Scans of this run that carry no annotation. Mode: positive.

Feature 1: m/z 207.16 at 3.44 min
#Mass | I
59.0492 | 28
59.0520 | 4
73.0646 | 100
84.9594 | 55
115.0754 | 6
125.9864 | 25
142.8875 | 5
150.0267 | 6
184.9695 | 17
185.0168 | 4

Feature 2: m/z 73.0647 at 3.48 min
#Mass | I
54.5437 | 3
55.0543 | 18
58.9453 | 3
63.5639 | 3
73.0647 | 100

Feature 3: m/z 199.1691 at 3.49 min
#Mass | I
55.9345 | 6
69.0698 | 20
70.9578 | 17
89.9395 | 6
96.9608 | 22
117.9348 | 19
128.9504 | 100
135.9451 | 17
140.0466 | 10
158.9609 | 17

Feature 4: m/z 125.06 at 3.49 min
#Mass | I
56.9648 | 8
65.0386 | 8
78.9968 | 21
81.9988 | 5
84.9595 | 100
89.9398 | 38
102.0684 | 8
111.0205 | 8
116.8886 | 6
125.0597 | 21

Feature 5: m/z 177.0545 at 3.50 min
#Mass | I
70.9577 | 8
96.9606 | 11
107.9502 | 8
117.9343 | 14
126.1562 | 8
128.9504 | 53
135.9452 | 13
143.8646 | 12
149.0230 | 100
150.0269 | 8

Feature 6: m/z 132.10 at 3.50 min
#Mass | I
72.9370 | 100
73.0647 | 27
75.0259 | 9
87.0439 | 5
88.0041 | 14
89.0017 | 9
90.9475 | 13
113.9635 | 64
115.9640 | 25
117.9592 | 12

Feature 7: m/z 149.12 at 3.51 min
#Mass | I
59.0493 | 27
73.0647 | 100
74.0680 | 5
89.9398 | 6
104.0085 | 7
105.0335 | 3
121.0283 | 10
122.0193 | 6
130.9663 | 10
132.0033 | 16

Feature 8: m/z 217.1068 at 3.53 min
#Mass | I
69.0697 | 8
72.9370 | 6
83.0491 | 26
101.0597 | 10
111.0439 | 55
128.9508 | 8
155.0701 | 100
173.0807 | 85
199.0963 | 8
217.1068 | 61

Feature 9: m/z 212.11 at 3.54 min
#Mass | I
81.0334 | 16
125.0596 | 94
135.0439 | 32
149.0596 | 42
151.0388 | 100
153.0544 | 25
165.0545 | 59
167.0701 | 28
177.0543 | 34
195.0650 | 29

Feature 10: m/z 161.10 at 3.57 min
#Mass | I
75.0261 | 19
84.9596 | 100
97.9688 | 16
98.9612 | 22
99.9690 | 15
113.9636 | 55
114.9561 | 34
115.9639 | 17
118.0320 | 23
133.0646 | 45

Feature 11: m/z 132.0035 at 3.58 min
#Mass | I
72.9371 | 100
73.0648 | 25
75.0259 | 15
78.9987 | 13
88.0041 | 19
89.0018 | 13
90.9476 | 5
113.9635 | 72
115.9638 | 42
117.9596 | 19

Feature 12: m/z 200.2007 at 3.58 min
#Mass | I
55.9346 | 11
69.0698 | 12
70.9578 | 16
96.9608 | 28
117.9346 | 22
128.9506 | 100
135.9452 | 15
137.9642 | 18
158.9606 | 19
200.2006 | 23

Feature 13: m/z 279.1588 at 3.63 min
#Mass | I
57.0701 | 7
127.0623 | 3
135.8389 | 3
138.9636 | 7
143.8560 | 7
143.8688 | 5
149.0231 | 100
150.0261 | 4
150.8120 | 14
162.2035 | 4

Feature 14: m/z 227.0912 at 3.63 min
#Mass | I
105.9347 | 13
128.9507 | 43
145.9298 | 50
149.0594 | 13
162.9512 | 13
163.9402 | 57
164.9940 | 17
167.0700 | 100
169.1850 | 14
177.0551 | 37

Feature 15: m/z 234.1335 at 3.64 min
#Mass | I
83.0490 | 5
111.0439 | 25
113.9640 | 11
155.0701 | 45
173.0809 | 56
189.0210 | 14
198.9821 | 5
199.0967 | 11
217.1066 | 100
218.1117 | 10

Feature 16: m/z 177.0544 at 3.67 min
#Mass | I
55.9347 | 9
70.9579 | 14
81.0335 | 9
89.9398 | 8
96.9609 | 14
106.9919 | 8
117.9347 | 18
128.9507 | 64
135.9454 | 13
149.0233 | 100

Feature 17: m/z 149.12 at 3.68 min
#Mass | I
59.0493 | 35
73.0647 | 100
89.9397 | 19
104.0085 | 17
105.0331 | 8
112.9554 | 6
121.0282 | 28
122.0193 | 13
130.9662 | 32
132.0034 | 46

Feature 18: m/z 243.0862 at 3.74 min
#Mass | I
123.0438 | 15
137.0597 | 20
140.0466 | 100
155.0701 | 96
165.0547 | 22
180.0410 | 16
181.0493 | 85
193.0493 | 41
195.0644 | 25
207.0647 | 36

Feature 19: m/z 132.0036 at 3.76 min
#Mass | I
72.9370 | 100
73.0646 | 10
75.0259 | 10
78.9989 | 12
88.0041 | 26
89.0018 | 9
90.9476 | 7
113.9635 | 73
115.9641 | 39
117.9594 | 11

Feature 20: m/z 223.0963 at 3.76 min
#Mass | I
129.8901 | 4
135.8397 | 3
138.9590 | 3
138.9698 | 3
143.8613 | 14
149.0230 | 100
150.0264 | 3
150.8131 | 5
162.2034 | 6
177.0546 | 10

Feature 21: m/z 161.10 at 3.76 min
#Mass | I
72.9371 | 9
84.9596 | 100
98.9613 | 16
99.9693 | 9
113.9637 | 42
114.9563 | 34
117.9798 | 15
118.0319 | 12
133.0649 | 35
161.0965 | 42

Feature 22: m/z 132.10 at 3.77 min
#Mass | I
72.9371 | 100
73.0646 | 13
75.0260 | 15
78.9987 | 9
87.0439 | 11
88.0041 | 11
89.0016 | 12
113.9636 | 64
115.9639 | 25
117.9594 | 12

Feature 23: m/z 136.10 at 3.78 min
#Mass | I
55.9346 | 5
56.9424 | 6
72.9371 | 14
73.0647 | 100
74.0680 | 11
74.9527 | 8
89.0595 | 21
90.9476 | 11
109.0285 | 8
118.9425 | 7

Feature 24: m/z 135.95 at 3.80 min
#Mass | I
56.9423 | 4
72.9372 | 7
73.0647 | 100
74.0681 | 8
74.9526 | 4
89.0596 | 19
90.9474 | 4
91.0539 | 3
109.0287 | 2
118.0318 | 5

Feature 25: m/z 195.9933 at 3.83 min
#Mass | I
81.0334 | 100
83.9297 | 10
89.0596 | 12
109.0283 | 32
113.9403 | 18
113.9636 | 10
125.9642 | 14
137.0596 | 11
154.9666 | 12
163.0749 | 27

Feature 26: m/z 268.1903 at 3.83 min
#Mass | I
66.0560 | 5
98.9837 | 12
177.0903 | 54
195.1015 | 100
196.1044 | 8

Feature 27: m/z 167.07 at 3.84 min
#Mass | I
73.0647 | 8
84.9595 | 100
93.0697 | 6
105.9628 | 16
107.0490 | 4
121.1009 | 4
125.9859 | 6
149.0236 | 8
149.0446 | 6
167.0699 | 36

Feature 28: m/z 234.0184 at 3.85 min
#Mass | I
72.9370 | 4
100.1118 | 9
111.0439 | 24
113.9636 | 9
155.0701 | 36
173.0807 | 53
175.9759 | 4
189.0200 | 5
199.0975 | 7
217.1066 | 100

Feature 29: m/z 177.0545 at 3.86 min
#Mass | I
55.9347 | 8
70.9578 | 12
96.9607 | 12
107.9503 | 7
113.9635 | 7
117.9347 | 15
128.9506 | 59
135.9453 | 11
149.0232 | 100
150.0267 | 6

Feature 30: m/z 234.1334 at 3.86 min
#Mass | I
72.9369 | 5
101.0597 | 6
111.0439 | 24
113.9635 | 9
155.0702 | 40
163.0056 | 5
173.0808 | 66
189.0208 | 10
199.0963 | 9
217.1067 | 100

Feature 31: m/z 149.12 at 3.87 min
#Mass | I
59.0493 | 56
73.0647 | 100
84.9596 | 12
89.9397 | 39
104.0085 | 28
105.0331 | 12
121.0282 | 50
122.0190 | 25
130.9663 | 57
132.0034 | 77

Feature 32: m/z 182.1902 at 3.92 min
#Mass | I
56.9425 | 6
72.9370 | 17
95.0489 | 6
97.9686 | 28
105.9347 | 6
113.9635 | 100
141.9584 | 35
145.9295 | 9
163.9399 | 8
182.1900 | 49

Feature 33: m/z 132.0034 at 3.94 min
#Mass | I
72.9371 | 100
73.0645 | 11
75.0260 | 12
78.9986 | 8
87.0438 | 9
88.0041 | 11
90.9474 | 9
113.9636 | 69
115.9640 | 22
117.9594 | 12

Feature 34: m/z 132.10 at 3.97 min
#Mass | I
72.9370 | 100
73.0647 | 7
75.0260 | 8
78.9990 | 7
87.0441 | 5
88.0043 | 18
90.9477 | 5
113.9636 | 70
115.9639 | 36
117.9595 | 10

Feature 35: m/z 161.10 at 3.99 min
#Mass | I
75.0260 | 18
84.9596 | 100
98.9612 | 22
99.9690 | 17
113.9635 | 55
114.9561 | 35
115.9638 | 23
117.9793 | 17
118.0316 | 22
133.0647 | 45

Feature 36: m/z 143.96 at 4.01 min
#Mass | I
55.0543 | 5
68.9970 | 4
84.9596 | 100
97.1010 | 4
101.0233 | 5
102.0128 | 5
103.9555 | 9
104.0086 | 13
122.0190 | 13
125.0959 | 4

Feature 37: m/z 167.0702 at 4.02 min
#Mass | I
73.0645 | 5
84.9596 | 65
105.9629 | 14
111.0201 | 4
121.1009 | 4
123.0439 | 4
149.0219 | 4
149.0447 | 4
149.9525 | 4
167.0700 | 100

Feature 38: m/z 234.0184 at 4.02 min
#Mass | I
101.0595 | 5
102.9473 | 8
111.0440 | 26
113.9635 | 11
155.0702 | 44
173.0807 | 64
189.0204 | 6
198.9816 | 5
199.0965 | 11
217.1067 | 100

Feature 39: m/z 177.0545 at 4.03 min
#Mass | I
55.9346 | 10
70.9578 | 11
81.0333 | 7
96.9609 | 15
113.9636 | 8
117.9346 | 17
128.9505 | 66
135.9452 | 13
149.0231 | 100
150.0264 | 8

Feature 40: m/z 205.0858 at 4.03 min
#Mass | I
55.9345 | 10
96.9607 | 8
105.9347 | 17
117.9346 | 10
128.9506 | 55
135.9452 | 8
145.9296 | 70
149.0232 | 100
150.8070 | 8
163.9399 | 68

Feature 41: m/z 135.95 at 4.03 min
#Mass | I
67.8983 | 5
68.9965 | 4
72.9369 | 3
73.0646 | 100
74.0680 | 6
74.9201 | 4
80.9250 | 3
89.0596 | 19
107.0495 | 3
118.0318 | 3

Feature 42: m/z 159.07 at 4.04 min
#Mass | I
55.9346 | 14
72.9370 | 23
81.0334 | 10
96.9609 | 9
97.9686 | 20
113.9635 | 100
117.9346 | 11
118.0316 | 10
128.9505 | 35
141.9583 | 13

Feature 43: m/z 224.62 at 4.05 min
#Mass | I
73.0645 | 30
97.9687 | 26
113.9636 | 39
125.0594 | 10
137.9640 | 47
138.9719 | 9
141.9583 | 61
149.0234 | 43
150.0267 | 100
182.9619 | 25

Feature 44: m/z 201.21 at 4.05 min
#Mass | I
96.9609 | 30
113.9636 | 30
117.9345 | 28
128.9504 | 100
137.9637 | 65
141.9586 | 39
158.9613 | 30
159.9455 | 49
161.0118 | 57
182.9618 | 35

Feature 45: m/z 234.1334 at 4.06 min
#Mass | I
83.0489 | 5
101.0595 | 5
111.0438 | 25
113.9638 | 11
155.0700 | 42
173.0806 | 61
189.0206 | 15
199.0966 | 11
217.1069 | 100
218.1097 | 5

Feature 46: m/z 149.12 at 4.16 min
#Mass | I
59.0494 | 58
73.0647 | 100
84.9598 | 14
89.9398 | 44
104.0085 | 29
105.0332 | 14
121.0283 | 42
122.0191 | 22
130.9663 | 56
132.0035 | 74

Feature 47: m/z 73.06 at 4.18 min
#Mass | I
51.9152 | 17
55.0543 | 100
60.9219 | 21

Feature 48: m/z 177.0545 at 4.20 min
#Mass | I
55.9346 | 9
70.9578 | 13
81.0334 | 8
89.9399 | 8
96.9609 | 14
107.9502 | 10
117.9346 | 19
128.9506 | 71
135.9453 | 15
149.0231 | 100

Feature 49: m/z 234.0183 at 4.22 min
#Mass | I
83.0492 | 4
100.1120 | 7
111.0439 | 23
113.9637 | 5
155.0700 | 40
173.0807 | 52
189.0210 | 9
194.9406 | 4
199.0965 | 8
217.1068 | 100

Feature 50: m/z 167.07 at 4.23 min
#Mass | I
73.0648 | 7
84.9597 | 100
105.9630 | 17
111.0205 | 6
121.1012 | 4
125.9862 | 6
149.0237 | 10
149.0448 | 7
149.9531 | 4
167.0702 | 39

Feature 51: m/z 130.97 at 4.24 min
#Mass | I
71.9401 | 8
72.9371 | 100
73.0646 | 31
75.0259 | 29
78.9988 | 10
84.0806 | 7
88.0041 | 22
90.9477 | 8
113.9634 | 86
115.9638 | 51

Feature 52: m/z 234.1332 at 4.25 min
#Mass | I
83.0489 | 5
100.1120 | 10
111.0439 | 20
113.9639 | 8
155.0700 | 44
173.0810 | 57
189.0211 | 14
198.9816 | 4
199.0964 | 13
217.1070 | 100

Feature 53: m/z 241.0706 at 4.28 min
#Mass | I
59.0492 | 25
89.0597 | 5
103.0754 | 33
127.0475 | 4
153.0544 | 100
181.0498 | 5
198.9806 | 6
200.2008 | 19
215.8629 | 5
223.0592 | 7

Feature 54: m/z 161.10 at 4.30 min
#Mass | I
75.0261 | 18
84.9596 | 100
92.0525 | 20
98.9613 | 27
99.9692 | 24
113.9636 | 51
114.9561 | 30
115.9639 | 19
118.0317 | 27
133.0648 | 48

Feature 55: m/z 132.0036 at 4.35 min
#Mass | I
72.9371 | 100
73.0646 | 11
75.0259 | 12
79.9966 | 4
87.0438 | 8
88.0042 | 8
90.9476 | 9
113.9637 | 62
115.9641 | 21
117.9593 | 10

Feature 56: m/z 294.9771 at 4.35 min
#Mass | I
115.0390 | 27
129.0181 | 20
137.0231 | 5
157.0494 | 100
158.0533 | 14
209.9860 | 5
214.9244 | 4
225.9558 | 15
231.1119 | 32
267.0194 | 4

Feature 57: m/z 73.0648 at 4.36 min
#Mass | I
53.0024 | 8
55.0544 | 18
55.5699 | 6
55.6092 | 6
55.6403 | 7
57.0234 | 7
59.1637 | 9
73.0646 | 100

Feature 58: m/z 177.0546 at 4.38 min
#Mass | I
55.9345 | 8
70.9577 | 11
89.9398 | 7
96.9609 | 15
117.9346 | 19
128.9505 | 67
135.9451 | 13
143.8620 | 7
149.0230 | 100
158.9611 | 6

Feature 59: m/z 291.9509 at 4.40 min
#Mass | I
72.9370 | 12
90.9483 | 8
100.1121 | 14
118.9413 | 9
157.0836 | 11
184.9748 | 28
196.9530 | 27
205.9897 | 100
207.9902 | 39
249.9791 | 36

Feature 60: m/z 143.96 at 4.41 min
#Mass | I
55.0544 | 5
83.0854 | 2
84.9596 | 100
85.9452 | 4
97.1010 | 4
102.0130 | 6
103.9556 | 10
104.0085 | 15
121.9661 | 5
122.0192 | 14

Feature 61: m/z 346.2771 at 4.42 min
#Mass | I
75.0260 | 47
86.1046 | 4
109.8976 | 4
117.0726 | 4
125.0595 | 4
153.0547 | 52
170.0564 | 5
185.0807 | 100
286.2193 | 22
304.2306 | 9

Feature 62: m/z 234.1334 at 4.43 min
#Mass | I
72.9371 | 4
100.1119 | 10
111.0438 | 26
113.9632 | 4
155.0700 | 43
173.0806 | 63
189.0215 | 11
199.0968 | 5
217.1066 | 100
218.1098 | 6

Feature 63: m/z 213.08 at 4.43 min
#Mass | I
73.0282 | 15
81.0336 | 20
109.0285 | 22
125.0597 | 16
141.0542 | 54
151.0387 | 19
154.9666 | 17
165.0545 | 16
167.0337 | 100
195.0653 | 59

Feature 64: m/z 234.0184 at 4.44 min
#Mass | I
111.0439 | 23
155.0702 | 37
173.0801 | 61
208.0868 | 8
211.0147 | 11
211.0338 | 11
214.0230 | 10
214.0407 | 11
217.1066 | 100
230.0813 | 8

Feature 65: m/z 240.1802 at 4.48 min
#Mass | I
59.0493 | 70
89.0595 | 4
103.0752 | 100
105.0333 | 19
147.1015 | 4
153.0544 | 23
163.0751 | 9

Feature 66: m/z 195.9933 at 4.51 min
#Mass | I
81.0334 | 100
83.9295 | 6
109.0284 | 34
113.9405 | 13
125.9642 | 7
131.9510 | 9
137.0598 | 7
141.0547 | 7
163.0755 | 39
167.0701 | 12

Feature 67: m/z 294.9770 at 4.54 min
#Mass | I
115.0387 | 28
129.0182 | 17
137.0230 | 24
157.0493 | 100
158.0530 | 16
186.9701 | 15
200.9487 | 14
209.9861 | 31
225.9553 | 51
231.1138 | 8

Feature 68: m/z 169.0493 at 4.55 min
#Mass | I
81.0334 | 7
107.0853 | 5
107.9596 | 4
109.0283 | 35
126.0309 | 13
128.9506 | 16
141.0544 | 100
142.0577 | 7
154.0258 | 9
169.0492 | 68

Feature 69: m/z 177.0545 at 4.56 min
#Mass | I
55.9346 | 9
70.9578 | 12
89.9399 | 8
96.9608 | 15
107.9502 | 9
117.9347 | 17
128.9506 | 64
135.9453 | 14
149.0231 | 100
158.9609 | 7

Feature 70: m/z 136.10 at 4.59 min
#Mass | I
56.9424 | 6
72.9371 | 14
73.0647 | 100
74.0680 | 10
74.9527 | 6
89.0596 | 23
90.9476 | 9
109.0283 | 5
118.0316 | 6
118.9426 | 7

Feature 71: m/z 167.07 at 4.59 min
#Mass | I
56.9649 | 5
73.0648 | 9
84.9596 | 100
105.9629 | 19
111.0206 | 7
125.9862 | 5
137.0231 | 8
149.0231 | 7
149.0449 | 5
167.0700 | 35

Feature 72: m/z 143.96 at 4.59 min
#Mass | I
55.0543 | 5
84.9596 | 100
85.9454 | 2
97.1011 | 5
102.0128 | 6
103.9555 | 8
104.0087 | 13
122.0190 | 12
125.0959 | 2

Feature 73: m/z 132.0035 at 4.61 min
#Mass | I
72.9370 | 100
73.0646 | 14
75.0260 | 12
78.9989 | 14
87.0438 | 10
88.0041 | 22
89.0019 | 14
113.9635 | 68
115.9639 | 43
117.9593 | 17

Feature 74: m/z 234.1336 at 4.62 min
#Mass | I
72.9370 | 4
100.1119 | 10
111.0438 | 20
113.9634 | 7
155.0700 | 36
173.0806 | 51
189.0213 | 10
207.0320 | 4
217.1068 | 100
218.1105 | 4

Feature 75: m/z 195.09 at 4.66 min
#Mass | I
81.0334 | 100
89.0595 | 11
109.0283 | 33
109.9585 | 9
113.9400 | 9
125.9640 | 8
141.0544 | 8
154.9669 | 9
163.0748 | 21
177.0909 | 14

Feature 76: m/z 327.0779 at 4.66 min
#Mass | I
98.9839 | 100
224.8481 | 6
226.9638 | 11
246.9783 | 7
327.0753 | 44

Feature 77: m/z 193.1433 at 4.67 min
#Mass | I
59.0493 | 100
60.0526 | 3
107.9596 | 20
111.0078 | 4
129.0179 | 4
133.9296 | 3
135.0440 | 10
139.0027 | 3
147.0230 | 8
151.9496 | 4

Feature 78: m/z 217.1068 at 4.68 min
#Mass | I
69.0699 | 9
83.0491 | 26
101.0595 | 9
111.0439 | 56
128.9506 | 10
155.0701 | 100
156.0733 | 7
173.0807 | 86
199.0963 | 7
217.1066 | 67

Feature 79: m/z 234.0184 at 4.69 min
#Mass | I
100.1118 | 5
101.0594 | 4
111.0439 | 28
113.9635 | 8
155.0700 | 48
173.0808 | 54
175.9767 | 5
199.0966 | 8
217.1068 | 100
218.1100 | 4

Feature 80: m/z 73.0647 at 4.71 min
#Mass | I
63.0770 | 30
65.0691 | 32
67.6954 | 35
68.2373 | 34
68.7887 | 29
69.3469 | 43
69.9120 | 36
70.4807 | 36
71.0596 | 30
73.0647 | 100

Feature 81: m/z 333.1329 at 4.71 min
#Mass | I
131.0307 | 5
133.9958 | 21
137.0594 | 92
157.0601 | 6
158.9847 | 6
160.9570 | 9
162.9534 | 20
164.9885 | 21
167.0700 | 100
169.1898 | 20

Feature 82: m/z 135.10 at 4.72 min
#Mass | I
59.0493 | 3
73.0647 | 100
74.0681 | 5
89.0596 | 21
107.0493 | 3

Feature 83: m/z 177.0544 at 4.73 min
#Mass | I
55.9346 | 9
70.9578 | 13
96.9608 | 13
107.9502 | 7
117.9346 | 19
128.9505 | 64
135.9451 | 13
149.0231 | 100
150.0263 | 7
158.9613 | 7

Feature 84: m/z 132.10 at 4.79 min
#Mass | I
72.9370 | 100
73.0646 | 15
75.0257 | 11
78.9987 | 11
88.0041 | 17
90.9473 | 10
105.0694 | 9
113.9635 | 69
115.9639 | 29
117.9594 | 16

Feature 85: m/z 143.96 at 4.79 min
#Mass | I
84.9595 | 100
85.9453 | 5
97.1011 | 6
102.0128 | 5
103.9553 | 8
104.0085 | 13
121.9664 | 2
122.0190 | 13
140.9516 | 2

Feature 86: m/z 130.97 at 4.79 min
#Mass | I
71.9400 | 10
72.9370 | 100
73.0646 | 33
75.0260 | 31
78.9985 | 5
88.0041 | 19
88.0755 | 9
90.9475 | 11
113.9634 | 75
115.9638 | 34

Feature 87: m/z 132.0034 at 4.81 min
#Mass | I
72.9371 | 100
73.0647 | 19
75.0259 | 11
78.9987 | 13
87.0440 | 5
88.0040 | 17
89.0017 | 7
113.9636 | 67
115.9640 | 32
117.9593 | 13

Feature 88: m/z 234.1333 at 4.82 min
#Mass | I
72.9368 | 6
83.0491 | 5
100.1118 | 9
111.0436 | 20
155.0700 | 38
173.0806 | 62
189.0215 | 12
207.0300 | 7
217.1066 | 100
218.1105 | 9

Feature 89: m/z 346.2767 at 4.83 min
#Mass | I
75.0260 | 45
103.0589 | 5
117.0727 | 8
125.0603 | 5
153.0545 | 56
154.0623 | 9
160.8461 | 4
169.0502 | 6
185.0805 | 100
286.2192 | 23

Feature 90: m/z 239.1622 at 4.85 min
#Mass | I
59.0492 | 12
72.0307 | 6
81.0649 | 8
84.0338 | 8
91.9287 | 9
105.0333 | 100
163.0755 | 62

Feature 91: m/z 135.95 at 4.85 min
#Mass | I
55.9087 | 3
68.9964 | 3
68.9995 | 3
72.9370 | 3
73.0647 | 100
74.0679 | 5
74.9203 | 5
74.9527 | 3
89.0596 | 19
132.9941 | 3

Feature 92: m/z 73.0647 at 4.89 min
#Mass | I
55.0544 | 10
58.9559 | 9
63.4202 | 8
73.0647 | 100

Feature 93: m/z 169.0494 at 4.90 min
#Mass | I
81.0334 | 5
98.0361 | 2
109.0283 | 28
111.0076 | 3
126.0310 | 13
128.9506 | 6
141.0545 | 100
142.0578 | 6
154.0259 | 10
169.0493 | 61

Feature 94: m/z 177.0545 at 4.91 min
#Mass | I
55.9346 | 9
70.9578 | 10
81.0334 | 6
96.9608 | 14
107.9503 | 8
117.9346 | 18
128.9506 | 58
135.9452 | 12
149.0231 | 100
158.9611 | 7

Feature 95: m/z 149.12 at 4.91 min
#Mass | I
59.0494 | 53
73.0647 | 100
89.9398 | 31
104.0085 | 24
105.0332 | 13
112.9558 | 9
121.0284 | 47
122.0192 | 20
130.9664 | 45
132.0035 | 58

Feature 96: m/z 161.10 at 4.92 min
#Mass | I
75.0259 | 10
84.9595 | 100
98.9612 | 19
99.9692 | 10
113.9633 | 54
114.9562 | 32
115.9639 | 21
117.9793 | 9
118.0317 | 28
133.0647 | 38

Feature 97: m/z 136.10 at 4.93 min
#Mass | I
56.9425 | 5
59.0491 | 4
72.9371 | 12
73.0647 | 100
74.0681 | 14
74.9527 | 7
89.0596 | 21
90.9476 | 7
91.0539 | 4
118.0313 | 6

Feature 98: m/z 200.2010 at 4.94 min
#Mass | I
69.0698 | 10
70.9578 | 17
96.9608 | 29
107.9502 | 10
117.9346 | 24
128.9505 | 100
135.9451 | 16
137.9639 | 12
158.9608 | 20
200.2003 | 20

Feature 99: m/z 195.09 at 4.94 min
#Mass | I
81.0334 | 100
89.0595 | 14
109.0282 | 39
109.9587 | 9
113.9404 | 10
141.0547 | 9
154.9664 | 11
163.0750 | 27
177.0910 | 22
195.0867 | 10

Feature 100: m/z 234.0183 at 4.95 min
#Mass | I
72.9372 | 6
83.0489 | 7
100.1120 | 7
101.0595 | 4
111.0439 | 22
155.0699 | 44
173.0805 | 61
189.0210 | 7
199.0966 | 8
217.1066 | 100

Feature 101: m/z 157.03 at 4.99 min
#Mass | I
69.0698 | 16
74.9375 | 18
78.9969 | 30
106.9918 | 70
108.0709 | 17
111.9681 | 20
115.9639 | 100
155.1820 | 26
155.1946 | 27

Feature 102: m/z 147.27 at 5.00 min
#Mass | I
60.9864 | 7
70.9577 | 22
78.9969 | 34
88.9682 | 8
96.9609 | 14
102.0128 | 20
105.9538 | 8
124.0148 | 19
128.9506 | 100
130.0077 | 69

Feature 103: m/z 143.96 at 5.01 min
#Mass | I
55.0544 | 5
83.0854 | 2
84.9375 | 2
84.9596 | 100
97.1010 | 6
102.0129 | 5
103.9555 | 9
104.0085 | 10
122.0191 | 12
125.0959 | 2

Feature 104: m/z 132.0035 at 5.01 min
#Mass | I
72.9370 | 100
73.0645 | 11
75.0258 | 12
78.9987 | 9
87.0438 | 3
88.0040 | 12
90.9475 | 11
113.9635 | 60
115.9639 | 24
117.9592 | 15

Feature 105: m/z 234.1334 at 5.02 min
#Mass | I
72.9370 | 7
100.1118 | 8
101.0596 | 4
111.0439 | 19
155.0702 | 36
173.0807 | 60
189.0212 | 8
199.0966 | 8
217.1068 | 100
218.1105 | 7

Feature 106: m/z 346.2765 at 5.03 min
#Mass | I
62.0142 | 6
62.9833 | 7
75.0260 | 100
95.9526 | 7
148.8572 | 9
185.0802 | 11
286.2190 | 54
304.2293 | 12
334.8379 | 8

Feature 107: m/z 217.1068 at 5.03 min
#Mass | I
55.0543 | 6
69.0697 | 7
83.0491 | 24
101.0595 | 11
111.0440 | 47
128.9506 | 9
155.0700 | 100
173.0806 | 79
199.0961 | 8
217.1065 | 56

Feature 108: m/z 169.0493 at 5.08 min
#Mass | I
81.0334 | 4
109.0283 | 27
111.0073 | 3
126.0310 | 14
128.9504 | 5
141.0544 | 100
142.0578 | 6
154.0259 | 11
169.0493 | 64

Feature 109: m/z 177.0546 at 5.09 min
#Mass | I
55.9347 | 8
70.9578 | 12
89.9397 | 7
96.9608 | 15
107.9504 | 9
113.9637 | 6
117.9346 | 17
128.9506 | 63
135.9453 | 12
149.0232 | 100

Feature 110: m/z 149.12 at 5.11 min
#Mass | I
59.0493 | 53
73.0647 | 100
89.9398 | 38
104.0086 | 21
105.0330 | 10
112.9558 | 11
121.0283 | 39
122.0191 | 18
130.9662 | 57
132.0034 | 61

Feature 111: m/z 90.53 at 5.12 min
#Mass | I
56.9650 | 100
65.0387 | 15
72.9370 | 19
75.9431 | 9
76.9173 | 9
78.9205 | 10
81.0033 | 12
83.9122 | 13
86.9764 | 13
86.9810 | 9

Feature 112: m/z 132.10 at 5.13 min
#Mass | I
72.9370 | 100
73.0646 | 7
75.0259 | 7
78.9986 | 8
87.0438 | 10
88.0038 | 9
113.9634 | 73
115.1511 | 10
115.9638 | 36
117.9593 | 16

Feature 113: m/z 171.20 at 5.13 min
#Mass | I
89.9394 | 12
109.9586 | 7
112.9555 | 10
120.0575 | 7
128.0995 | 8
128.1070 | 9
130.9662 | 100
139.0388 | 12
142.0578 | 7
157.0127 | 9

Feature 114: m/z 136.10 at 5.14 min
#Mass | I
55.9345 | 4
56.9425 | 6
72.9371 | 12
73.0647 | 100
74.0681 | 12
74.9528 | 6
89.0596 | 20
90.9477 | 8
118.0319 | 7
118.9428 | 5

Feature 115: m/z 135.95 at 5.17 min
#Mass | I
55.9345 | 4
56.9423 | 5
72.9371 | 9
73.0648 | 100
74.0679 | 7
74.9529 | 6
89.0596 | 21
90.9476 | 5
118.0316 | 5
118.9429 | 3

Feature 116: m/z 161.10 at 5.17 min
#Mass | I
75.0260 | 17
84.9596 | 100
98.9612 | 26
99.9692 | 18
113.9636 | 39
114.9562 | 41
115.9639 | 20
117.9796 | 17
118.0317 | 24
133.0646 | 42

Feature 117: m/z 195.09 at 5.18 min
#Mass | I
81.0334 | 100
89.0597 | 7
107.9311 | 8
109.0282 | 34
110.1422 | 9
154.9658 | 7
161.0714 | 8
163.0752 | 34
165.1168 | 8
177.0912 | 20

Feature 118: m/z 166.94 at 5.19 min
#Mass | I
73.0646 | 11
79.0542 | 5
84.9596 | 100
105.9627 | 11
121.1012 | 5
124.9562 | 6
125.9861 | 5
142.9669 | 8
149.0235 | 7
149.0447 | 5

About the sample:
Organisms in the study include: Bacteria, Fungi
MS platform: Q Exactive Plus
Preparation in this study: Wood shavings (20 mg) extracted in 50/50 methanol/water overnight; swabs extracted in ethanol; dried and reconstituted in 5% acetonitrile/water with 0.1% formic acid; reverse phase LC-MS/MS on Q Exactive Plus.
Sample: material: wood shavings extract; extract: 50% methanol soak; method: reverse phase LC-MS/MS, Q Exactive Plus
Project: Chemical composition of material extractives influences microbial growth and dynamics on wetted wood materials
Accession: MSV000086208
